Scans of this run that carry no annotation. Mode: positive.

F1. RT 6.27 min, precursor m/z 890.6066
M/Z: 612.6001,613.5565,628.6082,629.6047,630.6039,705.5795,790.6555,792.6609,807.5737,808.6636,810.6705,832.5889,873.5875,890.5964
Relative intensity: 0.028,0.181,0.029,0.027,0.076,0.884,0.140,0.419,0.076,0.044,0.122,0.120,0.078,1.000

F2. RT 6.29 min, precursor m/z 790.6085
M/Z: 184.0728,264.2681,603.5310,604.5312,605.5461,649.5176,732.5511
Relative intensity: 0.181,0.031,0.033,0.056,0.977,0.322,1.000

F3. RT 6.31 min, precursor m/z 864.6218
M/Z: 184.0731,679.5615,766.6454,806.5675
Relative intensity: 0.088,0.222,0.037,1.000

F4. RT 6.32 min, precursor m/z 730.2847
M/Z: 125.0015,184.0729,185.0765,264.2629,308.2950,310.3119,532.5071,550.5055,550.5346,604.5325,712.5773
Relative intensity: 0.035,1.000,0.118,0.032,0.330,0.074,0.052,0.031,0.043,0.038,0.245

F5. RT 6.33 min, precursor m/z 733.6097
M/Z: 86.0979,124.9999,184.0727,185.0752,731.2175
Relative intensity: 0.033,0.079,1.000,0.474,0.136

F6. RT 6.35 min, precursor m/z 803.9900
M/Z: 125.0020,184.0728,185.0740,262.2495,339.2865,413.2623,520.3241,587.5334,604.5397,605.5396,605.5736,605.6234,618.5540,621.4846,623.5624,623.6307,641.5934,688.6298,745.4816,758.5687,782.5533,783.5800,785.5790,785.6079,785.6268,785.6539,786.5745,787.5634
Relative intensity: 0.053,0.974,0.063,0.080,0.065,0.054,0.061,0.164,0.065,0.075,0.065,0.078,0.675,0.665,0.212,0.092,0.058,0.058,1.000,0.063,0.072,0.194,0.057,0.148,0.131,0.081,0.150,0.060

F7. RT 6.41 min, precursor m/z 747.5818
M/Z: 184.0727,185.0748,308.2942,339.2903,340.2939,585.5605,603.5359,604.5346,606.5498,729.5780,730.5612,747.5887
Relative intensity: 0.178,0.008,0.020,0.013,0.014,0.010,0.016,0.202,0.010,0.008,0.026,1.000

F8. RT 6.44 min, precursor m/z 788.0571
M/Z: 184.0724,603.5330
Relative intensity: 0.098,1.000

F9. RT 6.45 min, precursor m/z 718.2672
M/Z: 184.0725,575.5001,576.5057,577.5092
Relative intensity: 0.243,0.157,0.448,1.000

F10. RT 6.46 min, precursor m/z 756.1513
M/Z: 125.0000,184.0725,262.2494,546.5219,550.4951,558.5273,576.5087,576.5403,600.5101,614.5085,694.5092,738.5807,754.1764,754.5709
Relative intensity: 0.042,0.841,0.276,0.032,0.063,0.346,0.097,0.456,0.166,0.034,0.089,1.000,0.074,0.149

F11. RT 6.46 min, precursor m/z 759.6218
M/Z: 86.0976,124.9997,184.0726,184.9613,185.0749,497.3405,757.1501
Relative intensity: 0.036,0.089,1.000,0.036,0.434,0.043,0.204

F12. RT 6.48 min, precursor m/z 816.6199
M/Z: 184.0729,389.3046,631.5656,675.5346,758.5689
Relative intensity: 0.106,0.035,1.000,0.505,0.818

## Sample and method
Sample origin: Mus musculus
Treatment: high-fat diet plus streptozotocin
Time: 24 weeks of age
Strain: C57BL/6
Material: sciatic nerve
Study: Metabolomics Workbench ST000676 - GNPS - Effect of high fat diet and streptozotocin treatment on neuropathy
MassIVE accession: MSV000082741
